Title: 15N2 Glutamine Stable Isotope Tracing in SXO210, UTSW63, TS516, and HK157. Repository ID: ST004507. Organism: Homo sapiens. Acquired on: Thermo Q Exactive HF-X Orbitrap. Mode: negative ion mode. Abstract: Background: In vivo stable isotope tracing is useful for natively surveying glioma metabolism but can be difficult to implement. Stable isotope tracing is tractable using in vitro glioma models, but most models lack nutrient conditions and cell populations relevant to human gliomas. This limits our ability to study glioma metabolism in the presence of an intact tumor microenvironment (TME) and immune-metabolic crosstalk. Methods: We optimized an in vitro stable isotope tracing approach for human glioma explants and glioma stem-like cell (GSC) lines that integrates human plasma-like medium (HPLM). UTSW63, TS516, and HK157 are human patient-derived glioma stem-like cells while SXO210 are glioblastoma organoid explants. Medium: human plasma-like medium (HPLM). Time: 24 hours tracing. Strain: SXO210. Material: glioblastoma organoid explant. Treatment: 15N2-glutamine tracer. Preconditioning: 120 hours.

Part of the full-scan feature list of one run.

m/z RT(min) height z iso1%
320.895 4.10 4.0e4 - -
516.208 4.12 8.3e4 - -
213.041 4.14 7.0e4 - -
132.929 4.14 6.1e4 - -
169.050 4.14 5.6e4 - -
93.009 4.14 4.0e4 - -
165.041 4.16 5.6e5 - -
130.931 4.16 1.2e5 - -
329.197 4.16 8.8e4 - -
153.037 4.16 5.0e4 - -
359.171 4.16 4.3e4 - -
130.051 4.18 1.4e5 - -
196.042 4.18 1.0e5 - -
295.140 4.18 9.6e4 - -
255.237 4.18 8.8e4 - -
121.005 4.18 8.1e4 - -
169.017 4.18 7.1e4 - -
528.282 4.18 6.3e4 - -
155.874 4.18 5.8e4 - -
158.082 4.20 1.9e5 - -
431.228 4.22 3.5e5 1 26
275.104 4.22 4.3e4 - -
148.906 4.24 4.0e5 - -
241.119 4.24 1.2e5 - -
180.878 4.24 9.8e4 - -
127.076 4.24 9.3e4 - -
133.050 4.24 6.3e4 - -
209.045 4.26 6.1e4 - -
191.108 4.26 4.3e4 - -
225.025 4.26 4.0e4 - -
94.998 4.28 1.0e5 - -
101.042 4.28 6.6e4 - -
119.037 4.28 6.5e4 - -
188.093 4.28 6.2e4 - -
231.087 4.28 5.3e4 - -
80.965 4.30 2.8e5 - -
271.191 4.32 8.8e4 - -
140.986 4.32 4.2e4 - -
492.990 4.32 4.0e4 - -
137.996 4.34 6.8e4 - -
157.126 4.34 4.1e4 - -
242.985 4.35 2.0e5 - -
311.067 4.35 5.9e4 - -
82.030 4.35 5.1e4 - -
83.025 4.37 2.8e5 - -
185.112 4.39 9.0e4 - -
146.046 4.41 1.1e5 - -
239.092 4.41 5.7e4 - -
326.138 4.41 5.6e4 - -
167.108 4.41 5.4e4 - -
94.030 4.41 4.7e4 - -
147.030 4.41 4.2e4 - -
179.071 4.43 8.1e4 - -
182.997 4.43 6.0e4 - -
186.933 4.43 6.0e4 - -
113.036 4.43 4.5e4 - -
129.056 4.45 7.3e5 - -
211.097 4.45 2.0e5 - -
147.066 4.47 1.5e5 - -
117.056 4.49 2.3e5 - -
151.007 4.49 2.0e5 - -
314.173 4.49 6.4e4 - -
79.957 4.51 9.6e4 - -
128.942 4.51 5.9e4 - -
247.118 4.53 1.7e5 - -
134.047 4.55 6.7e5 - -
315.181 4.55 4.4e5 1 18
258.171 4.55 9.2e4 - -
124.004 4.55 5.9e4 - -
292.891 4.55 5.3e4 - -
130.059 4.55 4.4e4 - -
182.931 4.55 4.4e4 - -
136.991 4.57 4.3e5 - -
165.058 4.57 1.2e5 - -
417.213 4.59 2.1e5 1 26
274.969 4.59 6.6e4 - -
178.072 4.59 4.4e4 - -
309.101 4.63 5.9e5 1 14
458.203 4.63 2.7e5 1 22
228.598 4.63 1.0e5 - -
79.957 4.63 8.7e4 - -
221.066 4.63 6.9e4 - -
265.111 4.63 4.3e4 - -
106.041 4.64 2.2e5 - -
86.025 4.64 1.4e5 - -
251.113 4.64 1.3e5 - -
629.354 4.64 6.4e4 1 52
140.986 4.64 5.4e4 - -
112.051 4.66 5.1e5 - -
72.009 4.66 8.1e4 - -
185.012 4.66 5.8e4 - -
101.080 4.66 5.8e4 - -
170.101 4.66 5.1e4 - -
364.199 4.66 4.6e4 - -
85.029 4.68 5.1e5 - -
165.058 4.68 1.1e5 - -
105.019 4.68 5.1e4 - -
367.003 4.68 4.4e4 - -
260.918 4.68 4.3e4 - -
307.166 4.68 4.2e4 - -
